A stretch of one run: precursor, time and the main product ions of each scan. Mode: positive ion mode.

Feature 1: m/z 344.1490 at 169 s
strong (>30%): 145.0282 177.0543
medium (5-30%): 65.9811 114.0916 151.0753 181.0495
weak (<5%): 98.0969 115.0953 178.0572 182.0525 215.1098 252.8466 297.9778 342.4189

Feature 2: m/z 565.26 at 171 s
strong (>30%): 151.0388
medium (5-30%): 114.0913 169.0492 177.1269 235.1686
weak (<5%): 50.9698 81.0606 109.0283 217.1588 229.0459 253.1794 295.0788 351.3233

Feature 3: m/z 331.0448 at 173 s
strong (>30%): 299.0182 316.0209 331.0443
medium (5-30%): 271.0231 300.0225 315.0131
weak (<5%): 253.0119 300.9975 317.0244

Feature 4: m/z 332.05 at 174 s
strong (>30%): 299.0182 300.0217 316.0209
medium (5-30%): 271.0233 317.0242 332.0477
weak (<5%): 253.0125 272.0267 283.9948 300.9948 301.0268 318.0269

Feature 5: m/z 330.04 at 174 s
strong (>30%): 299.0182 315.0132 316.0207
medium (5-30%): 271.0233 330.0366
weak (<5%): 64.0046 163.0749 167.0700 253.0125 283.9952 287.0175 300.0257 300.9968 312.0266

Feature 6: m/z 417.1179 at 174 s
strong (>30%): 132.0569 160.0517 161.0595 192.0777 207.0285 367.0806
medium (5-30%): 131.0491 133.0647 161.0236 167.0700 175.0750 177.0542 180.0777 191.0698

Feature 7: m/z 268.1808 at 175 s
strong (>30%): 74.0970 195.0916
medium (5-30%): 175.1230 268.1806
weak (<5%): 64.0020 64.0058 75.1003 95.0858 196.0951

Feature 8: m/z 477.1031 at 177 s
strong (>30%): 345.0603
medium (5-30%): 313.0338 314.0414 330.0369 346.0637
weak (<5%): 64.0290 73.0288 285.0396 315.0461 331.0409

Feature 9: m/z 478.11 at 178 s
strong (>30%): 345.0602 346.0637
medium (5-30%): 313.0336 314.0410 330.0366 331.0408
weak (<5%): 69.0340 73.0288 285.0401 315.0450 347.0664

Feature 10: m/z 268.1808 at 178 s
strong (>30%): 74.0969 195.0916
medium (5-30%): 64.0237 175.1229 268.1806
weak (<5%): 69.0704 75.1002 80.8868 81.0703 87.0329 95.0858 105.0701 107.0860 245.0473

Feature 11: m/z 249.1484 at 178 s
strong (>30%): 93.0702 111.0806 147.0803 151.1116 165.0545 249.1479
medium (5-30%): 119.0857 121.0648 125.0961 139.0752 161.1322 175.1480 203.1430 231.1373

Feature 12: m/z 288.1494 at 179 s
strong (>30%): 195.0915 288.1492
medium (5-30%): 94.0654 196.0951
weak (<5%): 92.0494

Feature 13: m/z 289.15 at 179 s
strong (>30%): 195.0915
medium (5-30%): 94.0654 196.0950 289.1523
weak (<5%): 64.0900 64.0938 92.0493

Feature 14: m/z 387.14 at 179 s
strong (>30%): 131.0491 162.0673 337.0699
medium (5-30%): 130.0413 133.0647 137.0593 145.0647 147.0437 150.0673 161.0595 179.0336 207.0287 209.0450 277.0498

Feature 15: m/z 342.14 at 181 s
strong (>30%): 137.0596 271.0954 291.1013 292.1049
medium (5-30%): 138.0630 175.0755 187.0753 189.0910 211.0752 231.0798 239.0701 240.0761 263.1066 270.0884

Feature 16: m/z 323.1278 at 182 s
strong (>30%): 263.1062 276.0778 291.1011 292.1071 323.1268
medium (5-30%): 231.0804 241.0856 248.0831 259.0748 277.0837 293.0794 295.0957 305.1167 308.1043

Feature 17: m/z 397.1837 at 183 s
strong (>30%): 245.0627 397.1826
medium (5-30%): 114.0916
weak (<5%): 72.0560 81.0703 93.0701 95.0858 96.0808 133.1002 137.0598 209.1641

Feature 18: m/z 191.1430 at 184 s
strong (>30%): 173.1324 191.1429
medium (5-30%): 69.0339 95.0856 105.0700 105.9632 107.0857 121.1013 131.0854 133.1009 135.0805 135.1168 145.1011 149.0958

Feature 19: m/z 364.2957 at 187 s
strong (>30%): 60.0562 93.0702 107.0857 194.1650
medium (5-30%): 69.0704 72.0562 81.0702 95.0861 109.1016 135.1169 212.1753 346.2866 364.2962
weak (<5%): 79.0547

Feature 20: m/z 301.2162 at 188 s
strong (>30%): 137.0959 199.1478 283.2053 301.2156
medium (5-30%): 81.0703 107.0857 119.0856 131.0854 145.1010 157.1013 159.1166 185.1323 217.1588 243.1736

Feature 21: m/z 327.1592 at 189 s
strong (>30%): 133.0647 137.0596 163.0752
medium (5-30%): 67.0548 95.0858 131.0492 145.0646 151.0753
weak (<5%): 103.0545 105.0701 135.0800 146.0678 251.2059 263.1053

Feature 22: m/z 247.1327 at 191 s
strong (>30%): 201.1271 247.1325
medium (5-30%): 81.0703 159.0804 176.0829 177.0908
weak (<5%): 95.0857 110.0713 131.0855 161.0957 173.1318 189.0906 202.1306 224.9266

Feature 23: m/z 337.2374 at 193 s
strong (>30%): 95.0857 107.0858 135.0804 135.1169 147.1166 337.2369
medium (5-30%): 81.0701 93.0702 109.1014 121.1012 123.1169 133.1010 149.0961 153.0910

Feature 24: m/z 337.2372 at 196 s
strong (>30%): 107.0857 121.1012 135.0804 147.1167 337.2369
medium (5-30%): 93.0702 95.0858 109.1014 119.0854 123.1170 133.1011 135.1168 149.0961 153.0908

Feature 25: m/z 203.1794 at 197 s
strong (>30%): 95.0858 105.0701 109.1014 119.0856 133.1010 147.1166 161.1321 203.1792
medium (5-30%): 69.0703 81.0703 107.0857 121.1010 123.1167 175.1480

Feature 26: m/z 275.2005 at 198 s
strong (>30%): 81.0704 91.0544 105.0701 107.0857 119.0857 133.1011 145.1010 147.1167 275.1999
medium (5-30%): 67.0546 69.0704 93.0701 95.0858 121.1017

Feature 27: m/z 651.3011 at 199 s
strong (>30%): 153.0180
medium (5-30%): 127.0388 171.0285 337.2372
weak (<5%): 85.0288 95.0860 97.0289 109.0286 121.1013 135.0803 154.0217 297.0606 319.2249 338.2421

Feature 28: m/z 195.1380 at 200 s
strong (>30%): 67.0548 81.0703 93.0702 95.0858 133.1013 135.1167
medium (5-30%): 79.0547 81.0340 91.0544 107.0858 118.9247 149.1325 159.1168 195.1372

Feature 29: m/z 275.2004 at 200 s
strong (>30%): 81.0703 91.0546 93.0702 95.0858 105.0701 107.0857 119.0856 133.1011 147.1166 275.2003
medium (5-30%): 67.0548 121.1012 131.0855 145.1010

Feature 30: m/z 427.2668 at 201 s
strong (>30%): 427.2669
weak (<5%): 63.9104 80.1055 121.0285 131.1114 166.9556 333.0773

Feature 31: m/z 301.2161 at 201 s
strong (>30%): 137.0959 301.2159
medium (5-30%): 81.0703 93.0705 95.0858 105.0702 109.1016 121.1014 131.0853 145.1012 199.1480 243.1744 245.0473 283.2050

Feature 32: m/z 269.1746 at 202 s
strong (>30%): 57.0341 67.0548 69.0705 79.0546 81.0703 93.0701 95.0858 107.0857
medium (5-30%): 83.0858 97.0653 121.1011 133.1012 149.1325 159.1168

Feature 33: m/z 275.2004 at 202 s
strong (>30%): 67.0547 81.0704 91.0546 93.0702 95.0858 105.0701 107.0857 119.0856 121.1011 131.0854 133.1010 145.1008 147.1166 275.2003

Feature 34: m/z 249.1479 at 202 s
strong (>30%): 119.0492 249.1470
medium (5-30%): 93.0702 97.0653 107.0856 119.0856 125.0962 133.1011 145.1010 151.1118 161.0958 185.1325 203.1430 231.1376

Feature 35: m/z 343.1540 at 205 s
strong (>30%): 161.0595 175.0751 265.0854 293.1167 311.1273
medium (5-30%): 137.0594 163.0751 181.0489 233.0961 261.0904 265.1211 267.1006 278.0933 297.1119

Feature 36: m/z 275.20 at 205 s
strong (>30%): 64.9377 81.0703 93.0701 95.0860 105.0701 119.0857 133.1011 145.1011 147.1167 226.8931 275.2003
medium (5-30%): 67.0548 107.0856 159.1168

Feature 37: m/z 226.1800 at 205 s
strong (>30%): 81.0704 83.0860 95.0859 97.1015 107.0858 121.1013 163.1480 180.1745
medium (5-30%): 55.0549 57.0706 69.0704 93.0703 100.0761 226.1800

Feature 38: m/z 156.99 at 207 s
strong (>30%): 74.9380 106.9921 115.9641 125.0025
medium (5-30%): 53.9397 72.9376 78.9974 92.9484 97.0078 110.0715 113.9637 126.9553 133.9500 133.9744

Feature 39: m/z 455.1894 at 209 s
strong (>30%): 455.1882
medium (5-30%): 64.4361
weak (<5%): 52.5216 64.4400 84.7450 96.7672 163.0823 326.2379

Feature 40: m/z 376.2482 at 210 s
strong (>30%): 85.0513 199.9325

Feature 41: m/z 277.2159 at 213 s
strong (>30%): 67.0548 79.0547 81.0703 93.0701 95.0858 107.0857 109.1014 121.1013 133.1012 135.1167 277.2162
medium (5-30%): 69.0704 71.0860 83.0860

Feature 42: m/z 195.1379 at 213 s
strong (>30%): 67.0547 79.0547 81.0703 91.0545 93.0701 95.0858 107.0855 133.1011 135.1167 149.1322
medium (5-30%): 69.0704 159.1164 177.1272 195.1380

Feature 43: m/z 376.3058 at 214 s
strong (>30%): 81.0702 95.0862 281.2275

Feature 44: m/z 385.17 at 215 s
strong (>30%): 229.0515 245.0468 267.0674 285.0785 349.1454
medium (5-30%): 181.0494 201.0362 227.0356 241.0514 243.0308 255.0677 257.0836 265.0513 275.0570

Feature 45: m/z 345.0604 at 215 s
strong (>30%): 313.0340 330.0367 345.0602
medium (5-30%): 138.0675 285.0391 314.0390 315.0131 329.0289 331.0403
weak (<5%): 137.0599 286.0446 301.0345 312.0256 326.1081

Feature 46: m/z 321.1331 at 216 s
strong (>30%): 303.1223
medium (5-30%): 81.0703 95.0857 109.1016 121.1012 247.0597 265.0696 304.1261
weak (<5%): 69.0702 83.0495 93.0702 107.0857 133.1011 161.1326

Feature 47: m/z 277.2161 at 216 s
strong (>30%): 67.0548 69.0704 79.0547 81.0703 93.0702 95.0858 107.0857 109.1013 121.1011 135.1167 142.0974 149.1322 277.2160
medium (5-30%): 55.0549

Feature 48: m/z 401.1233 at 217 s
strong (>30%): 194.0936
medium (5-30%): 105.0701 133.0648 147.0438 161.0596 163.0753 165.0545 179.0699 193.0858 195.0976 207.0289 223.0598
weak (<5%): 133.0284 178.0625

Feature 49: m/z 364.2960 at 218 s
strong (>30%): 60.0562 81.0703 84.0560 210.1598 228.1706 364.2952
medium (5-30%): 69.0704 93.0703 95.0856 107.0858 109.1012 121.1010 212.1754 346.2843

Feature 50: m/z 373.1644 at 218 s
strong (>30%): 137.0595 151.0752 189.0908 253.1221 285.1117
medium (5-30%): 129.0698 157.0646 163.0752 221.0598 221.0952 225.0906 249.0911 253.0856 267.1010

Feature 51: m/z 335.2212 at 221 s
strong (>30%): 151.0752
medium (5-30%): 81.0703 93.0703 95.0858 107.0857 109.1013 121.1013 137.0595 163.0753 335.2193
weak (<5%): 105.0702 119.0858 135.1168 177.0911

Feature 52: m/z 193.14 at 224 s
strong (>30%): 119.0493
medium (5-30%): 100.0760 120.0525 193.1416
weak (<5%): 72.0449 91.0545 109.0650

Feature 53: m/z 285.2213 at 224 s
strong (>30%): 69.0704 95.0860 107.0858 119.0856 121.1012 145.1012 157.1011 159.1168 173.1324 185.1323 211.1482 227.1792 267.2105 285.2209

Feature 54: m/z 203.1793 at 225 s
strong (>30%): 81.0703 95.0859 105.0701 109.1014 119.0856 133.1012 147.1167 161.1325 203.1792
medium (5-30%): 69.0704 93.0702 107.0857 121.1012 175.1483

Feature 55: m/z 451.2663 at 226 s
strong (>30%): 451.2662
medium (5-30%): 317.2087 359.2179
weak (<5%): 99.0538 109.1007 136.9504 146.1571 241.1566 245.1469 258.8850 402.8018 413.2347

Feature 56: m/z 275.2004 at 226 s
strong (>30%): 81.0703 93.0702 95.0859 105.0701 107.0858 109.1014 119.0856 121.1012 133.1011 135.0804 135.1168 229.1950 257.1899 275.2003

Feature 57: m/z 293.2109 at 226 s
strong (>30%): 95.0858 107.0858 109.1013 119.0856 121.1012 135.0804 135.1167 175.1479 257.1897 275.2005 293.2106
medium (5-30%): 123.1168 149.0959 229.1951

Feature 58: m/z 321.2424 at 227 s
strong (>30%): 69.0705 81.0704 85.0652 95.0859 107.0857 109.1013 123.1171 147.1169
medium (5-30%): 93.0701 119.0857 121.1012 133.1013 135.1168 149.1323

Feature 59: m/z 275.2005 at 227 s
strong (>30%): 81.0703 93.0702 95.0859 105.0701 107.0857 109.1014 119.0856 121.1013 133.1011 135.0804 135.1167 159.1168 257.1897 275.2003

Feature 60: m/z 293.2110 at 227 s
strong (>30%): 109.1014 119.0857 121.1013 135.0805 135.1168 175.1481 257.1899 293.2110
medium (5-30%): 95.0859 107.0858 123.1170 149.0961 229.1951 275.2007

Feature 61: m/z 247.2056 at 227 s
strong (>30%): 83.0496 123.0805 247.2054
medium (5-30%): 55.0549 81.0703 95.0858 107.0858 109.1014 111.0807 121.1013 123.1168 137.0960 149.1324 229.1951

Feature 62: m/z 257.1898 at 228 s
strong (>30%): 95.0859 105.0702 107.0858 119.0857 121.1013 135.0804 149.0960 159.1165 257.1899
medium (5-30%): 81.0703 109.1015 133.1013 151.1117 175.1120

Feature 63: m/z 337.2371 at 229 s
strong (>30%): 107.0857 121.1012 135.0803 337.2371
medium (5-30%): 81.0703 95.0858 109.1014 119.0856 133.1011 135.1166 147.1166 149.0958 153.0907 161.1323

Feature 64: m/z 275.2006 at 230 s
strong (>30%): 81.0704 93.0703 95.0859 105.0703 107.0859 109.1015 119.0858 121.1014 133.1011 135.0805 189.1273 229.1947 257.1900 275.2004

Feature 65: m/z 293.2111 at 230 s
strong (>30%): 81.0704 95.0859 107.0859 109.1014 119.0856 121.1014 135.0805 135.1168 149.0961 175.1478 257.1898 275.2003 293.2108
medium (5-30%): 229.1949

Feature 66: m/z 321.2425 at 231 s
strong (>30%): 69.0705 81.0704 83.0860 85.0652 93.0703 95.0858 97.0649 107.0856 109.1013 119.0857 121.1012 123.1168 135.1166 147.1168

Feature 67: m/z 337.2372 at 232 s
strong (>30%): 107.0858 121.1013 135.0804 147.1167 337.2375
medium (5-30%): 81.0704 95.0859 109.1013 119.0858 133.1012 135.1168 139.0755 149.0958 161.1326

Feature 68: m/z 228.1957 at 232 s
strong (>30%): 67.0549 81.0704 83.0859 95.0859 109.1014
medium (5-30%): 55.0549 69.0704 93.0702 97.1014 107.0857 119.0857 133.1010 175.1482 212.0656

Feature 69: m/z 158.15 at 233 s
strong (>30%): 55.9351 102.0916 106.9921 125.0025 128.9507 158.1537
medium (5-30%): 57.0705 78.9974 90.9480 97.0079 107.9506 117.9595 135.9452 146.9612

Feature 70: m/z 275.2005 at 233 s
strong (>30%): 81.0703 93.0702 95.0859 105.0701 107.0857 109.1014 119.0856 121.1011 133.1011 135.0804 147.1168 151.0753 229.1948 275.2000

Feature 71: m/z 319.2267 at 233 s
strong (>30%): 109.0650 301.2158
medium (5-30%): 81.0705 83.0495 107.0857 121.1015 123.0803 147.1164 149.0960 151.1115 165.1276 189.1271 227.1438 283.2059

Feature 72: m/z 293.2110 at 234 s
strong (>30%): 81.0703 93.0703 95.0858 109.1014 119.0858 121.1011 135.0804 135.1165 151.1115 175.1482 229.1947 257.1898 275.2006 293.2103

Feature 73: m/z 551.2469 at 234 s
strong (>30%): 317.0840
medium (5-30%): 318.0868 551.2471

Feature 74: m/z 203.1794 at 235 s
strong (>30%): 95.0858 105.0701 107.0857 109.1013 119.0856 133.1011 147.1167 203.1793
medium (5-30%): 81.0703 93.0702 121.1012 123.1170 161.1322 175.1479

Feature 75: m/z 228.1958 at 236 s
strong (>30%): 67.0549 81.0704 83.0860 95.0859 109.1015
medium (5-30%): 55.0550 69.0706 93.0705 97.1015 107.0861 119.0859 123.1169 133.1012 175.1481

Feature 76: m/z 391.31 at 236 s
strong (>30%): 149.0233
medium (5-30%): 57.0706 71.0861 81.0706
weak (<5%): 67.0550 93.0707 95.0862 97.1019 107.0861 109.1015 121.1019 125.0961 150.0271 167.0349

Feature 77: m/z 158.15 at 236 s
strong (>30%): 55.9351 97.0080 102.0917 106.9923 125.0027 128.9509 135.9454 158.1539
medium (5-30%): 78.9976 90.9482 107.9507 117.9597 146.9613 153.9559

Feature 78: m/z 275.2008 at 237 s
strong (>30%): 81.0704 93.0703 95.0860 105.0703 107.0859 109.1015 119.0858 121.0649 133.1013 135.0806 147.0805 147.1170 149.0961 275.2008

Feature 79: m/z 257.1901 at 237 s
strong (>30%): 81.0704 95.0858 109.1016 121.0649 135.0804 147.0804 149.0963 161.0961 257.1897
medium (5-30%): 119.0858 123.1167 145.1005 159.1171 201.1269

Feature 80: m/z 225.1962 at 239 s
strong (>30%): 100.1124 225.1960
medium (5-30%): 61.0403 83.0859 143.1178
weak (<5%): 55.0548 81.0705 101.1154 156.9743 169.1006 178.9565 183.1167 192.9108

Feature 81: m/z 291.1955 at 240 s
strong (>30%): 79.0548 81.0704 93.0703 95.0859 97.1016 105.0703 107.0859 109.0649 117.0701 119.0857 131.0857 135.0806 145.1012 147.0803

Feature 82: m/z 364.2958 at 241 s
strong (>30%): 60.0564 69.0706 72.0562 81.0704 93.0701 107.0856 212.1759 228.1709 364.2942
medium (5-30%): 79.0545 95.0857 109.1013 194.1655 210.1599

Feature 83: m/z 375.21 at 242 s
strong (>30%): 375.2139
medium (5-30%): 181.0471 203.1042
weak (<5%): 56.0435 149.0952 153.0522 156.2053 217.1568 245.1507 246.1575 269.1920 292.0712 297.1848 357.2036

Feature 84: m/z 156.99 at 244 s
strong (>30%): 74.9380 106.9922 115.9642 125.0025
medium (5-30%): 78.9975 92.9484 97.0079 126.9555 133.9745
weak (<5%): 53.9398 63.8866 72.9376 110.0716 113.9639

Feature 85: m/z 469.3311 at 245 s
strong (>30%): 64.0622 81.0703 95.0859 107.0858 109.1013 119.0861 121.1011 135.1167 147.1165 149.1324 163.1480 189.1635 203.1796 423.3255

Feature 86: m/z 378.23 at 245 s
strong (>30%): 150.0649 179.0676 378.2326
medium (5-30%): 93.0314 107.0469 149.0569 163.0725 180.0709 205.1194 231.1366 317.1713 318.1758 345.2026 359.2188

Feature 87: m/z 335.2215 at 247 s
strong (>30%): 107.0854 121.1013 135.0803 145.1012 149.0960 335.2197
medium (5-30%): 95.0858 119.0856 133.1015 135.1170 153.0910 159.1164 163.1114 257.1894

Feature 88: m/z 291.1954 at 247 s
strong (>30%): 55.0549 67.0548 79.0547 81.0703 91.0546 93.0702 97.1015 107.0857 117.0701 119.0856 131.0853 145.1012 147.0803 273.1852

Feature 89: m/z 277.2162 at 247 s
strong (>30%): 81.0703 95.0859 119.0857 135.0804
medium (5-30%): 93.0702 107.0856 109.1013 121.1013 123.0804 135.1168 147.1171 149.0960 175.1479 277.2156

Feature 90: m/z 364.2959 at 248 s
strong (>30%): 332.2692
medium (5-30%): 60.0562 69.0702 81.0703 109.1012 110.0729 128.1183 180.1492 196.1441 196.1807 208.1797 264.2068 333.2727 364.2966

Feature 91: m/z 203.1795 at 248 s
strong (>30%): 95.0858 109.1014 147.1167 203.1793
medium (5-30%): 81.0703 93.0702 105.0701 107.0857 119.0856 121.1012 123.1166 133.1011 161.1323 175.1481

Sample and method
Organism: Euphorbiaceae
MS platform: Q-Exactive Plus
Preparation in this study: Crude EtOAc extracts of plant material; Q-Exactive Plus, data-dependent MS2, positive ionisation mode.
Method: Q-Exactive Plus, ddMS2, positive mode
Material: plant crude extract
Extract: ethyl acetate
Setting: New Caledonia
Project: New Caledonian Euphorbiaceae part1
Keywords: euphorbiaceae, new-caledonia
Repository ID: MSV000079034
